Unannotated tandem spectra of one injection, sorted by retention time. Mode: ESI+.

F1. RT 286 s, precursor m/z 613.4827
```
67.0120=6
95.0499=5
105.0372=5
109.0676=5
117.0366=7
119.0523=6
121.0690=19
131.0557=5
133.0708=8
135.0871=13
139.0817=5
145.0735=6
147.0864=6
149.1050=7
159.0884=15
161.1048=6
163.1223=7
173.1065=6
175.1228=9
183.0923=10
187.1225=7
197.1053=5
201.1401=6
203.1207=6
219.1863=6
237.2026=7
257.1806=5
267.1946=21
285.2071=26
286.2110=11
311.2455=100
312.2468=21
359.2462=12
360.2551=5
595.4791=6
613.4799=19
```

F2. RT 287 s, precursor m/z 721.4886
```
123.0091=6
125.0650=4
163.1256=5
184.0500=100
309.2292=6
311.2245=4
413.1924=5
439.1981=7
469.2704=7
493.2725=12
494.2669=6
495.2627=38
522.4565=4
545.4539=11
547.4658=12
548.4725=10
551.3286=43
552.3333=14
607.3843=22
663.4561=18
664.4631=9
685.4459=6
719.3840=4
721.4919=45
```

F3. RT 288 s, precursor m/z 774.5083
```
86.0589=9
146.9535=59
161.1086=5
164.9668=6
184.0498=100
185.0530=5
311.2436=11
569.4547=15
570.4513=7
591.4369=72
592.4414=26
593.4493=7
715.4336=32
716.4369=16
774.5089=38
```

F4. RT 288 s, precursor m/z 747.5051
```
184.0495=100
493.2723=12
495.2906=7
747.5048=63
```

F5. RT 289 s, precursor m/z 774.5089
```
86.0593=8
146.9533=52
184.0502=100
311.2462=5
569.4536=17
570.4618=6
591.4363=54
592.4410=19
593.4424=9
715.4355=31
716.4416=12
774.5083=36
```

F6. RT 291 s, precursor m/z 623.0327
```
115.0532=4
183.9315=5
195.0787=4
243.9222=5
245.9250=6
254.9059=4
285.9335=6
287.9352=16
289.9241=6
331.9428=14
333.9367=7
347.2975=4
349.9577=5
351.9501=5
353.1493=4
371.9523=6
393.9586=15
411.9649=6
413.9752=10
415.9645=17
416.9414=7
455.9812=9
475.9879=21
477.9830=39
478.9872=12
494.0028=5
540.0025=88
541.0081=17
558.0118=27
623.0320=100
```

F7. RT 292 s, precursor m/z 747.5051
```
184.0497=100
493.2685=6
495.2844=4
747.5065=31
```

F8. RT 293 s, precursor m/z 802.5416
```
86.0585=9
146.9539=43
184.0495=100
185.0523=9
311.2479=6
595.4732=13
596.4759=6
617.4541=70
618.4571=28
619.4571=5
741.4508=30
742.4467=18
743.4502=4
800.5250=34
802.5349=9
```

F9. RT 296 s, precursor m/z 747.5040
```
146.9536=4
184.0500=100
491.2569=13
492.2623=4
497.3086=5
747.5053=60
```

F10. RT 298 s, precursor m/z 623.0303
```
167.9751=6
206.9488=4
237.0862=4
247.9078=5
290.9098=6
291.9208=7
292.9084=6
329.9441=6
331.9406=11
332.9312=6
337.1528=5
351.9482=9
359.1533=5
373.9526=6
393.9605=18
395.9531=4
413.9692=10
415.9615=21
416.9521=7
455.9833=19
456.9838=4
457.9720=7
475.9893=29
477.9834=41
494.0025=8
520.0001=5
540.0035=100
541.0070=11
558.0131=30
559.0250=7
602.0223=5
620.4299=4
621.3467=4
623.0344=79
```

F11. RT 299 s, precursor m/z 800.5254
```
86.0592=10
146.9539=71
184.0495=44
311.2457=10
595.4731=18
596.4708=10
617.4548=100
618.4593=33
619.4656=9
741.4510=41
742.4520=20
743.4579=6
800.5257=54
```

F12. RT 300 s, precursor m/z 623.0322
```
177.0694=4
193.0594=4
247.9149=3
269.9230=4
279.1076=4
287.9311=8
289.9259=6
290.9114=7
321.1314=3
325.1436=4
329.9470=5
331.9441=12
333.9359=5
351.9449=5
353.9445=5
363.1739=5
373.9545=4
393.9598=27
413.9662=8
415.9676=14
455.9872=15
457.9750=4
475.9880=23
477.9829=43
494.0009=4
540.0045=85
541.0112=11
542.0040=4
558.0120=35
559.0071=3
602.0121=6
621.4036=5
623.0342=100
```

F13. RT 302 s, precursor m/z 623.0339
```
139.0444=6
181.0575=6
206.9468=4
209.0572=4
212.8936=5
269.9194=7
287.9289=6
288.9799=5
289.9268=9
289.9901=5
290.9153=6
321.1523=7
331.9489=6
332.9355=6
333.2268=4
351.9514=10
353.9413=21
373.9529=6
393.9612=30
395.9696=5
413.9675=7
415.9635=25
455.9831=21
457.9721=8
475.9882=24
477.9836=45
478.9840=15
494.0096=4
539.9171=5
540.0052=100
541.0062=11
558.0117=46
559.0236=6
621.4197=8
623.0308=90
```

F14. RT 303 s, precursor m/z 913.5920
```
116.0496=1
251.1043=1
311.2493=1
312.2442=2
657.3457=10
658.3492=3
659.3585=6
660.3787=2
751.5339=3
913.5907=100
```

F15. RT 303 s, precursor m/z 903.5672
```
311.2449=9
313.2666=10
451.2123=4
493.2529=5
503.2408=17
504.2430=5
537.2482=11
538.2562=35
539.2568=8
549.4841=7
565.2390=64
566.2504=9
581.2727=16
593.2757=4
607.2557=19
608.2603=12
624.2701=6
625.2683=100
626.2684=22
628.2444=5
799.5504=5
885.5508=23
886.5540=5
887.5821=5
900.5032=8
901.5198=6
903.5714=56
```

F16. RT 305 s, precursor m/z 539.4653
```
123.0874=8
135.0867=7
137.1025=5
149.1038=7
211.1855=11
219.1908=6
229.1964=7
237.2044=13
282.2622=6
285.2273=100
286.2334=16
311.2453=76
312.2463=14
521.4516=7
```

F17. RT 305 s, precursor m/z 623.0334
```
97.0289=5
167.0679=5
187.9837=4
204.9549=4
248.9033=7
265.9365=5
269.9154=4
274.9172=5
289.9274=5
290.9115=7
291.9201=5
309.9416=4
325.1546=5
331.9431=23
351.9499=14
373.9587=6
393.9587=35
395.9595=6
411.9752=8
413.9678=20
415.9662=12
455.9817=22
475.9895=17
476.9930=6
477.9845=53
478.9816=6
495.9914=4
540.0045=100
541.0063=18
558.0165=38
559.0288=5
602.0348=6
621.4135=8
623.0339=87
```

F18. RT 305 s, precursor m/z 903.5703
```
503.2383=11
520.2467=5
521.2490=10
537.2474=18
538.2570=40
539.2585=6
565.2418=34
566.2435=14
581.2761=12
606.2457=9
607.2499=22
608.2537=7
624.2640=6
625.2653=100
626.2718=27
627.2687=5
800.5696=4
885.5596=17
886.5584=16
900.5031=9
903.5702=55
```

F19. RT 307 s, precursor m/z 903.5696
```
487.2411=5
503.2411=13
505.2507=7
521.2568=14
537.2460=27
538.2535=46
539.2592=13
540.2603=8
547.2292=6
565.2415=57
566.2436=22
567.2032=4
567.2526=6
580.2730=6
581.2714=13
593.2736=6
606.2363=12
607.2548=21
608.2546=18
609.2497=6
624.2636=14
625.2658=100
626.2672=52
627.2597=10
799.5624=8
885.5522=31
886.5651=21
887.5563=6
899.5034=5
900.4990=7
903.5684=100
```

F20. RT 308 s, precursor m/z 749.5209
```
146.9538=2
184.0500=20
237.2029=1
311.2456=3
495.2881=27
496.2936=7
545.4523=1
567.4365=3
568.4384=1
691.4370=1
749.5210=100
```

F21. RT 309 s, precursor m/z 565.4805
```
95.0505=6
97.0302=5
107.0542=4
109.0681=5
121.0720=6
135.0891=6
137.1033=6
149.1046=5
163.1205=6
237.2022=9
282.2644=6
311.2461=100
312.2484=25
313.2535=5
547.4686=14
548.4735=5
565.4752=6
```

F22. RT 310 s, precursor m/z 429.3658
```
135.0507=5
137.0666=5
149.0685=15
163.0856=18
165.0649=100
166.0692=7
175.0866=6
177.0663=20
177.1029=4
191.0833=18
201.1068=5
205.1007=17
219.1183=8
233.1340=5
429.3660=8
```

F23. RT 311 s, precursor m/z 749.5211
```
146.9546=32
184.0496=59
185.0549=3
311.2460=3
493.2703=13
494.2736=4
495.2879=7
496.2868=6
497.3079=6
498.3022=4
545.4510=13
546.4609=4
567.4354=21
568.4417=8
691.4327=9
692.4358=4
749.5223=100
```

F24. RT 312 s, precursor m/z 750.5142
```
124.9695=6
146.9542=51
184.0502=100
185.0554=6
437.2025=4
493.2752=21
494.2770=7
495.2880=7
497.3063=8
498.3094=4
545.4562=21
546.4548=8
567.4384=46
568.4408=20
569.4423=4
691.4329=30
692.4401=13
750.5193=78
```

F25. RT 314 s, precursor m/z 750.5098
```
86.0590=6
146.9531=78
164.9665=13
184.0500=100
185.0530=8
497.3094=4
545.4542=27
546.4604=16
567.4354=57
568.4435=34
691.4332=47
692.4358=17
693.4403=6
750.5119=58
```

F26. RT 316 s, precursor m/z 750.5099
```
86.0597=10
137.1046=4
146.9533=100
164.9665=10
184.0497=98
185.0554=4
237.2008=6
439.2157=5
493.2705=13
495.2704=5
497.3096=9
545.4500=30
546.4523=10
567.4364=77
568.4432=26
569.4393=8
691.4316=33
692.4395=17
693.4434=6
750.5175=79
```

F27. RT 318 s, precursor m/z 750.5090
```
86.0596=6
121.0700=4
146.9531=100
164.9655=7
184.0500=83
545.4544=40
546.4547=22
547.4606=6
567.4360=77
568.4401=37
569.4437=13
691.4304=42
692.4413=20
693.4465=10
750.5082=53
```

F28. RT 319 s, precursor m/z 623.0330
```
181.0605=4
189.0778=4
235.0874=5
290.9407=4
309.9438=5
329.1403=6
331.9437=13
333.9392=6
349.9601=4
351.9524=5
352.9534=5
353.9498=9
373.9548=8
377.2248=4
393.9657=15
411.9759=9
413.9676=17
415.9695=8
433.9812=4
455.9809=18
475.9873=15
476.9959=5
477.9832=29
540.0022=62
541.0018=5
542.0096=5
558.0118=38
623.0325=100
```

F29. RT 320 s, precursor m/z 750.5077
```
86.0586=10
124.9683=6
146.9532=100
148.9597=4
164.9674=8
184.0492=70
237.2041=7
437.2013=5
545.4557=51
546.4573=15
547.4623=8
567.4377=67
568.4427=32
569.4445=7
691.4319=47
692.4365=23
693.4426=7
748.5418=4
750.5056=59
```

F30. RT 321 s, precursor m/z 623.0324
```
181.0524=5
204.9505=5
232.9652=5
245.9197=6
265.0858=7
269.9782=6
287.9367=5
307.1417=7
311.9304=5
331.9396=9
333.9426=6
335.1656=5
351.9455=6
352.9225=8
372.9576=5
391.9594=5
393.9648=18
395.9588=5
413.9711=8
415.9660=8
455.9796=26
457.9799=5
475.9906=19
477.9857=36
495.9956=5
540.0072=71
541.0031=5
558.0165=39
559.0125=7
602.0272=7
621.4265=10
623.0307=100
```

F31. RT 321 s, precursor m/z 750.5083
```
86.0587=10
121.0695=5
146.9540=100
147.9575=4
164.9653=15
184.0504=62
185.0515=4
235.1851=5
437.1904=5
545.4550=37
546.4562=20
547.4629=5
567.4379=92
568.4373=34
569.4338=8
691.4344=66
692.4348=23
693.4406=6
750.5087=60
```

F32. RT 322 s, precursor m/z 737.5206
```
194.9797=22
198.9515=4
299.2411=2
323.1406=3
351.1657=2
363.1603=3
381.1792=2
425.1978=2
483.2871=13
484.2813=3
487.2389=2
495.2850=26
496.2863=4
497.2957=2
547.4652=5
550.4854=2
551.3317=2
569.4553=2
737.5186=100
```

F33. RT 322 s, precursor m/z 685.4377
```
135.0870=4
193.0616=5
237.0934=7
270.1565=4
543.4304=5
547.4644=7
548.4724=4
685.4400=100
```

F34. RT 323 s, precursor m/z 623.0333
```
167.9752=7
181.0546=6
255.1021=7
270.9642=6
287.9376=8
289.9296=7
293.1578=6
323.1429=9
333.9335=5
393.9579=17
413.9689=13
415.9616=8
455.9824=16
475.9907=22
476.9922=7
477.9831=44
478.9799=6
540.0047=88
541.0006=6
558.0173=32
620.4369=6
623.0316=100
```

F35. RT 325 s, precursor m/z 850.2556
```
73.0061=5
149.0157=8
167.0299=9
184.0486=11
223.0431=28
225.0260=11
239.0768=6
266.9834=4
284.9963=23
297.0670=9
299.0479=53
300.0492=10
301.0482=9
355.0604=100
356.0595=35
357.0555=18
359.0190=52
360.0176=20
361.0176=9
371.0928=35
372.0913=11
373.0718=9
375.0717=8
415.0315=7
429.0835=27
430.0824=10
431.0711=7
445.1144=10
447.1137=4
```

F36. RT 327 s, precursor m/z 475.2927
```
100.0749=6
123.0101=6
183.0816=5
209.0550=6
251.0283=92
252.0342=16
270.0374=7
307.0966=100
308.1037=17
363.1622=87
364.1664=15
417.3013=6
419.2292=7
473.3359=6
473.3972=7
```

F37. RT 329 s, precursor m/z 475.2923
```
174.9900=8
251.0293=100
252.0331=17
307.0945=69
308.0984=19
363.1631=53
364.1624=8
475.2885=5
```

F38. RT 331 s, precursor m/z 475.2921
```
181.0572=5
251.0300=100
252.0317=21
307.0967=95
308.0960=12
363.1617=62
364.1631=31
419.2332=9
473.3203=6
473.3811=8
```

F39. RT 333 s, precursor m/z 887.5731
```
531.2358=15
532.2384=7
548.2420=5
549.2474=12
550.2493=5
559.2333=9
560.2319=4
591.2586=100
592.2620=38
593.2609=10
608.2640=19
609.2690=56
610.2731=16
611.2758=5
869.5666=7
870.5670=5
887.5692=11
```

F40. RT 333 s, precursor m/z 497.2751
```
153.0256=6
179.0407=5
209.0611=6
239.0696=6
279.1082=9
281.1291=8
437.1951=6
441.2114=22
442.2130=13
495.2623=5
497.2769=100
```

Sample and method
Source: Pseudo-nitzschia multistriata
Instrument: impact HD
Study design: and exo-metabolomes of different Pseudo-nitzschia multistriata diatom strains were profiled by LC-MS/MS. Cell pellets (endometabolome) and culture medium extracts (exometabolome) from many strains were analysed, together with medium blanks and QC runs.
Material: cells (endometabolome)
Data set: Pseudo-nitzschia multistriata
Tags: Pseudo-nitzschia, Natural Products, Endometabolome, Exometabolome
